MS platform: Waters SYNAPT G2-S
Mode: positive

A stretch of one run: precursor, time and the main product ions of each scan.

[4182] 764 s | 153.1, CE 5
Mass | Rel. Int.
--- | ---
57.1 | 68
77.1 | 71
83.1 | 68
95.1 | 46
95.7 | 41
101.4 | 100
102.5 | 46
114.1 | 49
121.8 | 44
125.8 | 51
129.0 | 37
136.1 | 46
153.1 | 37
153.1 | 68

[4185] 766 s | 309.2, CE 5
Mass | Rel. Int.
--- | ---
69.1 | 33
87.1 | 34
91.3 | 65
93.2 | 31
96.5 | 53
105.1 | 31
108.6 | 45
116.5 | 31
202.1 | 54
225.1 | 53
247.2 | 35
250.3 | 60
299.0 | 40
309.2 | 100

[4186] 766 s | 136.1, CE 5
Mass | Rel. Int.
--- | ---
54.3 | 19
85.1 | 30
95.0 | 14
97.1 | 37
98.5 | 22
99.0 | 100
109.1 | 32
117.0 | 14
120.0 | 53
120.6 | 40
136.0 | 35
136.1 | 14

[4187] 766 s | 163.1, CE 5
Mass | Rel. Int.
--- | ---
70.1 | 75
85.0 | 45
110.1 | 43
138.0 | 39
138.1 | 100
163.0 | 41
163.1 | 68
163.1 | 73

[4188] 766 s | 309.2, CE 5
Mass | Rel. Int.
--- | ---
65.0 | 16
66.0 | 19
139.9 | 19
194.9 | 18
202.1 | 19
225.2 | 15
231.0 | 38
238.1 | 15
267.4 | 31
270.5 | 15
299.7 | 15
309.2 | 84
309.2 | 100
309.2 | 33

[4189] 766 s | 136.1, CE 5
Mass | Rel. Int.
--- | ---
95.1 | 42
97.0 | 33
99.0 | 100

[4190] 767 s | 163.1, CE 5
Mass | Rel. Int.
--- | ---
53.1 | 100
68.2 | 83
76.0 | 50
83.1 | 33
121.1 | 78
125.1 | 30
127.2 | 85
163.0 | 44
163.1 | 39

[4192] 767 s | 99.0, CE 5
Mass | Rel. Int.
--- | ---
52.5 | 74
53.1 | 42
57.1 | 37
57.7 | 36
59.6 | 41
66.0 | 51
66.1 | 61
68.6 | 56
72.4 | 100
72.7 | 77
85.0 | 49
85.8 | 89
90.7 | 44
96.8 | 87

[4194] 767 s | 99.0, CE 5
Mass | Rel. Int.
--- | ---
64.2 | 100

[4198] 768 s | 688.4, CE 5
Mass | Rel. Int.
--- | ---
141.9 | 100
142.5 | 37
143.5 | 75
163.6 | 83
238.3 | 37
447.4 | 43
482.8 | 46
529.9 | 37
555.1 | 38
621.2 | 52
641.9 | 43
653.2 | 40
688.4 | 48
688.6 | 74

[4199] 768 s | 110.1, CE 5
Mass | Rel. Int.
--- | ---
68.0 | 11
81.0 | 14
110.1 | 100

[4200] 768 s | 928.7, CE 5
Mass | Rel. Int.
--- | ---
91.5 | 83
205.1 | 18
205.3 | 24
395.5 | 25
418.2 | 27
666.2 | 22
724.9 | 14
772.4 | 24
804.5 | 14
863.1 | 25
891.9 | 71
919.3 | 21
928.5 | 19
928.7 | 100

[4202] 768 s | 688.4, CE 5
Mass | Rel. Int.
--- | ---
117.4 | 17
177.1 | 13
189.4 | 15
204.0 | 29
216.4 | 41
230.7 | 12
567.3 | 12
568.6 | 21
627.5 | 29
628.5 | 14
688.3 | 13
688.4 | 15
688.4 | 100
688.5 | 14

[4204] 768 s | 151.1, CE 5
Mass | Rel. Int.
--- | ---
62.4 | 38
82.9 | 50
84.7 | 38
97.5 | 63
98.1 | 35
110.0 | 60
111.6 | 53
112.1 | 47
112.8 | 41
120.7 | 100
124.1 | 53
151.0 | 40
151.1 | 49
151.1 | 45

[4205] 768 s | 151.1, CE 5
Mass | Rel. Int.
--- | ---
63.3 | 19
66.6 | 18
95.1 | 22
121.0 | 14
122.1 | 13
124.1 | 14
126.0 | 10
126.1 | 25
151.1 | 100

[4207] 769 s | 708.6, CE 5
Mass | Rel. Int.
--- | ---
84.9 | 66
87.4 | 80
124.2 | 100
146.8 | 32
202.2 | 39
227.2 | 45
382.4 | 34
421.6 | 52
489.7 | 46
505.5 | 83
584.2 | 37
614.1 | 47
616.9 | 33
708.6 | 80

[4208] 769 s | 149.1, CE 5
Mass | Rel. Int.
--- | ---
75.5 | 41
77.4 | 100
94.5 | 35
98.4 | 87
106.1 | 76
109.1 | 59
111.0 | 52
111.1 | 99
130.4 | 59
149.0 | 37
149.1 | 33

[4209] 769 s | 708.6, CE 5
Mass | Rel. Int.
--- | ---
67.0 | 13
162.9 | 13
163.4 | 30
200.7 | 14
227.2 | 100
229.1 | 20
390.8 | 20
425.7 | 15
486.8 | 23
537.5 | 17
568.0 | 28
708.4 | 18
708.6 | 19
708.6 | 86

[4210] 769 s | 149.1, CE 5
Mass | Rel. Int.
--- | ---
68.8 | 61
71.5 | 35
96.0 | 45
112.1 | 33
122.1 | 100
124.1 | 67
149.0 | 72
149.1 | 42
149.1 | 39
149.1 | 87

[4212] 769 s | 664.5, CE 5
Mass | Rel. Int.
--- | ---
63.7 | 56
79.5 | 72
139.1 | 77
139.7 | 60
148.5 | 97
292.2 | 93
312.3 | 67
341.4 | 67
341.9 | 84
367.7 | 67
418.6 | 65
445.4 | 61
456.1 | 100
535.7 | 67

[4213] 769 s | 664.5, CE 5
Mass | Rel. Int.
--- | ---
50.1 | 65
59.2 | 67
251.8 | 69
324.4 | 76
373.3 | 57
374.0 | 65
376.0 | 69
394.4 | 61
532.4 | 65
587.4 | 63
599.0 | 80
660.5 | 83
664.5 | 65
664.5 | 100

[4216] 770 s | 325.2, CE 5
Mass | Rel. Int.
--- | ---
52.6 | 73
53.5 | 78
56.9 | 54
97.7 | 54
122.2 | 56
160.4 | 79
197.2 | 59
210.3 | 59
211.0 | 65
217.1 | 60
220.2 | 71
270.2 | 70
280.3 | 62
325.2 | 100

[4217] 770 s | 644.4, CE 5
Mass | Rel. Int.
--- | ---
121.7 | 46
141.8 | 40
188.8 | 100
391.3 | 89
413.1 | 39
420.2 | 57
421.3 | 63
482.2 | 53
487.2 | 41
537.8 | 56
541.2 | 69
579.6 | 56
644.4 | 47
644.4 | 44

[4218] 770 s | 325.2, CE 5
Mass | Rel. Int.
--- | ---
97.6 | 27
103.5 | 36
123.1 | 26
131.0 | 49
193.1 | 34
202.7 | 47
202.7 | 59
212.6 | 36
247.9 | 28
256.1 | 46
290.7 | 26
302.1 | 41
317.1 | 51
325.2 | 100

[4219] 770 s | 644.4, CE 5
Mass | Rel. Int.
--- | ---
60.2 | 16
65.4 | 100
252.1 | 14
311.2 | 13
315.2 | 19
403.8 | 13
464.8 | 12
490.3 | 13
494.5 | 19
525.3 | 12
551.9 | 13
608.0 | 17
616.8 | 18
644.4 | 29

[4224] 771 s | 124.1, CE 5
Mass | Rel. Int.
--- | ---
50.1 | 76
51.3 | 28
80.4 | 32
82.0 | 45
83.1 | 79
87.1 | 30
95.8 | 50
96.0 | 30
98.4 | 33
98.5 | 41
104.5 | 27
109.1 | 51
116.3 | 31
124.1 | 100

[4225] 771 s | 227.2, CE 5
Mass | Rel. Int.
--- | ---
69.8 | 32
78.5 | 18
114.8 | 100
127.2 | 37
161.0 | 25
179.0 | 16
179.0 | 19
187.1 | 24
190.0 | 24
190.8 | 29
210.2 | 16
227.1 | 46
227.2 | 47
227.2 | 21

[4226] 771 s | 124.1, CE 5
Mass | Rel. Int.
--- | ---
53.9 | 67
58.5 | 40
83.1 | 38
84.1 | 100
85.1 | 56
124.1 | 57
124.1 | 41
124.1 | 61

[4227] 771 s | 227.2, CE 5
Mass | Rel. Int.
--- | ---
128.0 | 44
134.1 | 71
174.1 | 100
177.1 | 37
187.1 | 46
189.1 | 54
190.0 | 80
198.4 | 37
209.1 | 49
211.1 | 59
214.2 | 41
227.2 | 88

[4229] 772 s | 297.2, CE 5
Mass | Rel. Int.
--- | ---
61.7 | 65
74.4 | 56
89.9 | 53
112.5 | 98
134.4 | 51
162.0 | 52
178.3 | 48
190.2 | 56
203.9 | 85
239.6 | 49
258.7 | 54
294.3 | 60
297.2 | 77
297.2 | 100

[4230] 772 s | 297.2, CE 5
Mass | Rel. Int.
--- | ---
87.2 | 27
99.5 | 36
126.1 | 42
127.3 | 19
134.4 | 54
149.5 | 24
151.3 | 59
188.2 | 29
199.9 | 26
218.9 | 20
252.2 | 19
269.0 | 24
297.2 | 37
297.2 | 100

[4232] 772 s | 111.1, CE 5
Mass | Rel. Int.
--- | ---
50.2 | 20
51.4 | 19
65.0 | 19
65.5 | 24
67.6 | 33
71.0 | 18
71.2 | 25
73.4 | 23
78.7 | 31
90.5 | 31
91.4 | 19
96.8 | 32
97.4 | 23
111.1 | 100

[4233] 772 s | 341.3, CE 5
Mass | Rel. Int.
--- | ---
53.3 | 40
124.8 | 64
164.7 | 21
203.9 | 19
205.2 | 37
240.9 | 19
245.0 | 23
245.1 | 33
295.8 | 23
299.2 | 20
301.2 | 26
327.2 | 22
341.1 | 22
341.3 | 100

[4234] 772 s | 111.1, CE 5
Mass | Rel. Int.
--- | ---
110.0 | 28
110.1 | 100
111.1 | 50
111.1 | 36

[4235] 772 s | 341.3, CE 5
Mass | Rel. Int.
--- | ---
171.1 | 32
196.7 | 24
197.5 | 31
222.2 | 21
225.5 | 30
263.0 | 25
341.3 | 100

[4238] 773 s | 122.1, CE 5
Mass | Rel. Int.
--- | ---
50.4 | 42
60.0 | 48
60.9 | 44
66.4 | 25
75.6 | 61
81.6 | 25
83.1 | 100
86.4 | 28
89.0 | 34
93.0 | 24
93.5 | 28
99.0 | 33
103.7 | 26
122.1 | 44

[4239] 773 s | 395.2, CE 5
Mass | Rel. Int.
--- | ---
61.4 | 29
85.1 | 39
90.7 | 52
112.2 | 51
182.3 | 25
186.1 | 29
196.3 | 30
227.6 | 29
248.6 | 31
254.4 | 100
268.0 | 24
314.6 | 34
395.2 | 37
395.4 | 31

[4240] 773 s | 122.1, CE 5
Mass | Rel. Int.
--- | ---
53.2 | 28
81.0 | 100
95.1 | 28
103.4 | 54
105.0 | 42
107.0 | 58
122.1 | 42

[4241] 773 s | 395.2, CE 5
Mass | Rel. Int.
--- | ---
116.0 | 34
140.9 | 54
205.2 | 35
218.6 | 44
235.4 | 100
267.1 | 35
271.0 | 35
287.0 | 51
311.1 | 81
395.2 | 35

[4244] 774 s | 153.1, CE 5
Mass | Rel. Int.
--- | ---
50.6 | 25
66.2 | 32
68.2 | 34
75.7 | 28
104.1 | 21
123.7 | 26
127.1 | 28
131.0 | 29
134.9 | 26
140.3 | 20
141.6 | 25
149.9 | 25
153.1 | 100
153.1 | 20

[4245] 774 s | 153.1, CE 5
Mass | Rel. Int.
--- | ---
64.6 | 44
82.1 | 40
88.9 | 33
99.5 | 70
112.1 | 100
126.1 | 54
131.0 | 84
137.1 | 70
144.2 | 30
153.1 | 98

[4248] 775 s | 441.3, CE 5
Mass | Rel. Int.
--- | ---
80.1 | 56
98.4 | 65
125.1 | 53
177.5 | 52
187.3 | 65
202.5 | 54
210.0 | 71
260.9 | 57
313.2 | 55
316.0 | 55
368.8 | 52
381.8 | 52
412.2 | 100
441.3 | 73

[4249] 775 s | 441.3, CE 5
Mass | Rel. Int.
--- | ---
152.4 | 29
206.7 | 20
321.1 | 24
330.4 | 29
345.0 | 36
346.3 | 100
374.1 | 25
403.2 | 19
419.6 | 21
424.3 | 35
429.9 | 23
441.3 | 49
441.3 | 44
441.3 | 19

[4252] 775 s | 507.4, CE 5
Mass | Rel. Int.
--- | ---
89.4 | 59
97.0 | 53
103.1 | 77
222.0 | 74
282.7 | 53
310.7 | 73
414.3 | 78
431.3 | 53
444.3 | 75
476.2 | 67
476.4 | 52
493.3 | 53
507.2 | 59
507.5 | 100

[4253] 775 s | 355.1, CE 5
Mass | Rel. Int.
--- | ---
50.2 | 44
64.0 | 66
133.1 | 58
156.0 | 84
181.1 | 56
223.1 | 100
247.1 | 64
267.2 | 52
281.9 | 40
285.3 | 46
297.1 | 40
297.4 | 68
313.9 | 42
336.5 | 92

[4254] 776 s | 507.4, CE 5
Mass | Rel. Int.
--- | ---
101.6 | 9
105.4 | 16
160.9 | 100
199.0 | 8
201.4 | 8
226.9 | 9
227.2 | 10
244.3 | 14
304.8 | 16
465.3 | 9
489.6 | 8
491.4 | 10
493.4 | 21
500.7 | 6

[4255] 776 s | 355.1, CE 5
Mass | Rel. Int.
--- | ---
154.0 | 100
165.1 | 38
174.9 | 30
175.1 | 43
176.1 | 40
182.5 | 38
184.3 | 27
197.7 | 25
255.2 | 23
258.7 | 48
267.0 | 38
280.0 | 43
295.2 | 72
355.1 | 35

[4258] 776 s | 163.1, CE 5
Mass | Rel. Int.
--- | ---
56.2 | 54
57.2 | 49
67.6 | 57
70.6 | 39
109.3 | 49
111.1 | 39
124.9 | 37
125.0 | 56
140.0 | 36
141.2 | 38
150.4 | 48
155.8 | 54
163.1 | 50
163.1 | 100

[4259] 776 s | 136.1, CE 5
Mass | Rel. Int.
--- | ---
60.0 | 29
71.3 | 22
81.9 | 33
93.0 | 46
99.0 | 100
109.1 | 22
136.1 | 25
136.1 | 94

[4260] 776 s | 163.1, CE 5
Mass | Rel. Int.
--- | ---
54.0 | 33
75.8 | 100
95.0 | 81
96.1 | 59
99.0 | 32
105.0 | 35
105.0 | 29
110.1 | 83
115.9 | 43
119.0 | 39
123.1 | 29
125.0 | 88
163.0 | 92
163.1 | 77

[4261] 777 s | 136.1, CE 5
Mass | Rel. Int.
--- | ---
87.0 | 32
94.9 | 38
99.0 | 98
101.5 | 18
109.1 | 70
122.1 | 37
136.0 | 22
136.1 | 100

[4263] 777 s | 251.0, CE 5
Mass | Rel. Int.
--- | ---
70.0 | 12
70.2 | 16
75.7 | 13
78.6 | 18
149.1 | 16
160.4 | 15
171.8 | 12
174.3 | 12
175.0 | 14
181.0 | 13
192.3 | 15
194.0 | 14
251.0 | 100
251.1 | 14

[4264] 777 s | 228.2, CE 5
Mass | Rel. Int.
--- | ---
55.8 | 16
91.3 | 25
134.1 | 20
146.7 | 16
166.3 | 21
173.1 | 15
187.1 | 23
192.0 | 30
214.1 | 18
215.1 | 31
228.2 | 33
228.2 | 29
228.2 | 100
228.3 | 15

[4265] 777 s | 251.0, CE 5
Mass | Rel. Int.
--- | ---
100.5 | 13
118.1 | 15
153.1 | 33
166.0 | 29
168.1 | 22
175.0 | 18
180.2 | 15
197.1 | 18
208.1 | 20
215.0 | 13
215.0 | 17
233.0 | 18
236.0 | 22
251.0 | 100

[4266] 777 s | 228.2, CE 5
Mass | Rel. Int.
--- | ---
59.3 | 34
75.5 | 40
81.5 | 34
82.9 | 30
97.0 | 53
137.5 | 94
147.1 | 47
150.1 | 100
176.6 | 26
191.1 | 43
191.1 | 30
212.1 | 38
228.2 | 43
228.3 | 95

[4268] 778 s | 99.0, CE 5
Mass | Rel. Int.
--- | ---
51.1 | 19
52.1 | 21
58.5 | 35
60.8 | 24
64.2 | 100
64.4 | 18
66.8 | 33
69.2 | 18
74.8 | 21
75.9 | 30
77.0 | 23
84.5 | 30
90.6 | 24
95.9 | 26

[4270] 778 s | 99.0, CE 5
Mass | Rel. Int.
--- | ---
55.7 | 100

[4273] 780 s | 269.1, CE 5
Mass | Rel. Int.
--- | ---
110.1 | 12
210.1 | 18
225.0 | 10
227.1 | 16
228.1 | 21
231.1 | 15
231.9 | 13
239.1 | 9
241.1 | 9
252.0 | 21
265.7 | 10
269.1 | 18
269.1 | 100
269.2 | 13

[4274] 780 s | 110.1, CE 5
Mass | Rel. Int.
--- | ---
110.1 | 100

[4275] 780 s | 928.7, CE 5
Mass | Rel. Int.
--- | ---
90.1 | 40
593.9 | 33
650.6 | 27
667.4 | 78
928.7 | 100

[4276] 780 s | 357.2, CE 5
Mass | Rel. Int.
--- | ---
202.1 | 62
213.0 | 40
225.0 | 54
253.1 | 100
321.9 | 67
325.9 | 40
330.0 | 54
357.1 | 40
357.1 | 56
357.2 | 54
357.2 | 38

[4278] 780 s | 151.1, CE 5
Mass | Rel. Int.
--- | ---
58.4 | 44
60.1 | 46
64.9 | 40
67.8 | 55
71.4 | 51
93.2 | 52
96.0 | 43
105.5 | 72
111.2 | 43
114.6 | 48
122.1 | 65
141.5 | 75
151.1 | 100
151.1 | 45

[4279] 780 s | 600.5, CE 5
Mass | Rel. Int.
--- | ---
158.3 | 48
203.4 | 30
256.5 | 28
270.5 | 33
288.1 | 32
423.1 | 61
447.0 | 28
530.1 | 41
542.9 | 56
557.4 | 48
583.4 | 100
600.3 | 38
600.5 | 44
600.5 | 31

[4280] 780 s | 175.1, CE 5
Mass | Rel. Int.
--- | ---
108.0 | 34
132.0 | 26
145.1 | 28
150.4 | 25
155.4 | 23
161.0 | 100
163.3 | 23
175.1 | 86
175.1 | 45
175.3 | 52

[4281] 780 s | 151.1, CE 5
Mass | Rel. Int.
--- | ---
67.1 | 27
68.9 | 44
110.1 | 31
111.0 | 37
111.1 | 13
112.1 | 34
124.1 | 20
127.8 | 34
131.1 | 34
135.1 | 12
136.1 | 19
151.1 | 100
151.1 | 12

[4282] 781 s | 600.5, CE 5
Mass | Rel. Int.
--- | ---
171.1 | 18
364.0 | 7
375.2 | 7
395.2 | 19
442.0 | 7
452.2 | 7
498.8 | 7
524.1 | 8
534.8 | 9
560.3 | 7
562.3 | 9
580.7 | 10
583.5 | 7
600.5 | 100

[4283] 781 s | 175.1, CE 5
Mass | Rel. Int.
--- | ---
94.0 | 58
95.1 | 63
129.1 | 30
142.0 | 35
175.1 | 100

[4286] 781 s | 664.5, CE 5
Mass | Rel. Int.
--- | ---
106.3 | 33
171.4 | 40
210.4 | 32
245.1 | 40
274.8 | 24
416.7 | 20
449.5 | 38
473.9 | 38
511.8 | 72
527.3 | 23
575.6 | 22
649.4 | 34
664.5 | 100
664.5 | 33

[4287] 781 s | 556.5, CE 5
Mass | Rel. Int.
--- | ---
145.9 | 12
177.1 | 16
270.2 | 19
411.3 | 16
495.0 | 16
517.0 | 17
539.4 | 31
539.6 | 22
540.4 | 17
549.4 | 14
556.3 | 11
556.3 | 12
556.4 | 14
556.4 | 100

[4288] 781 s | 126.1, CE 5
Mass | Rel. Int.
--- | ---
95.0 | 100
97.1 | 70
100.9 | 64

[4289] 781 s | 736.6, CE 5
Mass | Rel. Int.
--- | ---
187.5 | 100
255.2 | 12
442.3 | 11
464.6 | 12
471.7 | 8
517.2 | 10
519.7 | 9
525.9 | 19
546.2 | 14
557.5 | 16
590.6 | 12
736.5 | 14
736.5 | 8
736.6 | 39

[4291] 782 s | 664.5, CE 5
Mass | Rel. Int.
--- | ---
227.1 | 27
319.5 | 27
440.2 | 31
507.4 | 45
526.5 | 19
533.2 | 20
533.2 | 20
555.2 | 63
556.5 | 19
578.1 | 19
609.4 | 23
664.5 | 36
664.5 | 100
664.6 | 23

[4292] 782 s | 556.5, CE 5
Mass | Rel. Int.
--- | ---
133.1 | 67
224.0 | 48
229.2 | 56
233.8 | 50
264.1 | 67
335.2 | 41
389.9 | 30
539.4 | 81
556.2 | 31
556.2 | 43
556.4 | 89
556.5 | 100

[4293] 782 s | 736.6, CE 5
Mass | Rel. Int.
--- | ---
253.3 | 61
527.3 | 22
529.8 | 22
570.7 | 20
604.5 | 26
608.7 | 16
644.2 | 21
736.6 | 100
736.6 | 58

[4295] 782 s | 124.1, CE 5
Mass | Rel. Int.
--- | ---
51.7 | 24
55.2 | 47
60.3 | 24
60.3 | 30
64.9 | 44
71.5 | 31
78.3 | 26
80.1 | 36
99.3 | 27
101.2 | 24
104.7 | 24
109.2 | 46
120.4 | 24
124.1 | 100

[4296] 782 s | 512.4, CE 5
Mass | Rel. Int.
--- | ---
118.4 | 35
183.2 | 25
204.2 | 17
207.6 | 17
236.0 | 19
257.2 | 19
334.1 | 22
399.3 | 29
433.8 | 18
439.4 | 27
472.2 | 18
482.6 | 19
496.4 | 21
512.4 | 100

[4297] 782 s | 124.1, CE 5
Mass | Rel. Int.
--- | ---
83.1 | 33
116.2 | 100
124.1 | 61

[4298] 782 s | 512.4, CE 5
Mass | Rel. Int.
--- | ---
52.5 | 10
171.1 | 16
274.8 | 10
315.2 | 12
369.3 | 28
389.6 | 24
435.3 | 12
468.9 | 9
485.4 | 20
497.4 | 9
512.4 | 100

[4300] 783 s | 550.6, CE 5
Mass | Rel. Int.
--- | ---
130.1 | 14
199.7 | 12
245.0 | 12
300.7 | 12
366.9 | 13
371.3 | 19
380.0 | 18
466.3 | 13
492.9 | 12
494.9 | 12
524.0 | 11
534.7 | 18
548.3 | 13
550.6 | 100

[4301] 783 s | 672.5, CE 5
Mass | Rel. Int.
--- | ---
87.0 | 85
121.9 | 33
230.7 | 46
231.3 | 37
280.2 | 41
519.5 | 41
576.3 | 61
604.6 | 48
606.7 | 35
641.1 | 59
657.1 | 46
657.6 | 36
672.5 | 100
672.5 | 35

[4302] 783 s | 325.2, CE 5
Mass | Rel. Int.
--- | ---
177.6 | 37
204.6 | 39
209.2 | 59
238.5 | 43
255.2 | 89
265.2 | 43
278.1 | 37
283.2 | 41
284.2 | 48
293.2 | 41
309.2 | 67
322.6 | 56
325.1 | 91
325.2 | 100

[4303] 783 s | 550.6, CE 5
Mass | Rel. Int.
--- | ---
79.1 | 13
221.1 | 14
288.1 | 17
411.2 | 15
413.0 | 19
427.6 | 12
496.3 | 14
498.3 | 18
503.6 | 11
509.2 | 17
511.2 | 12
535.5 | 29
542.3 | 16
550.6 | 100

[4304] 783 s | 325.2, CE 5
Mass | Rel. Int.
--- | ---
65.3 | 14
66.1 | 33
112.1 | 10
163.1 | 12
182.0 | 11
193.1 | 16
212.8 | 36
251.0 | 23
255.2 | 21
269.4 | 17
285.3 | 26
296.2 | 14
309.2 | 19
325.2 | 100

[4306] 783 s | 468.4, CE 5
Mass | Rel. Int.
--- | ---
107.1 | 54
119.6 | 47
148.4 | 51
197.0 | 58
211.7 | 100
235.5 | 76
259.3 | 87
271.3 | 49
278.8 | 47
302.3 | 48
426.3 | 60
429.1 | 55
435.2 | 66
452.4 | 54

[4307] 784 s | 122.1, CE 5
Mass | Rel. Int.
--- | ---
60.3 | 41
81.0 | 32
92.0 | 26
122.0 | 65
122.1 | 100

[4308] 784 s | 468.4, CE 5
Mass | Rel. Int.
--- | ---
203.4 | 14
257.2 | 10
302.8 | 8
323.7 | 10
326.2 | 7
334.4 | 12
378.2 | 16
382.8 | 8
387.8 | 10
450.9 | 8
451.4 | 64
468.2 | 8
468.4 | 14
468.4 | 100

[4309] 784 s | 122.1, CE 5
Mass | Rel. Int.
--- | ---
83.1 | 100
84.0 | 90
122.4 | 73

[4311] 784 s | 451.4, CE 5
Mass | Rel. Int.
--- | ---
52.5 | 47
63.0 | 100
115.3 | 54
122.6 | 57
213.2 | 50
251.5 | 95
269.1 | 53
271.9 | 59
288.5 | 55
296.3 | 51
337.5 | 64
389.9 | 50
444.9 | 57
451.4 | 68

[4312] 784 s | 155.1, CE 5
Mass | Rel. Int.
--- | ---
92.9 | 42
102.6 | 45
114.1 | 100
127.1 | 55
135.3 | 58
137.1 | 48
142.0 | 73
143.0 | 55
155.1 | 55
155.1 | 55

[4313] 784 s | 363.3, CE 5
Mass | Rel. Int.
--- | ---
143.4 | 56
149.8 | 33
204.1 | 74
208.3 | 100
242.4 | 29
275.7 | 36
283.6 | 52
292.3 | 23
345.6 | 31
348.3 | 25
361.1 | 46
363.2 | 34
363.2 | 46
363.3 | 72

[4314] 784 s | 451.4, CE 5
Mass | Rel. Int.
--- | ---
99.0 | 25
252.5 | 25
256.0 | 45
303.2 | 37
339.1 | 48
392.0 | 25
409.8 | 25
413.1 | 27
413.9 | 45
414.3 | 27
435.4 | 44
451.2 | 28
451.4 | 100
451.5 | 36
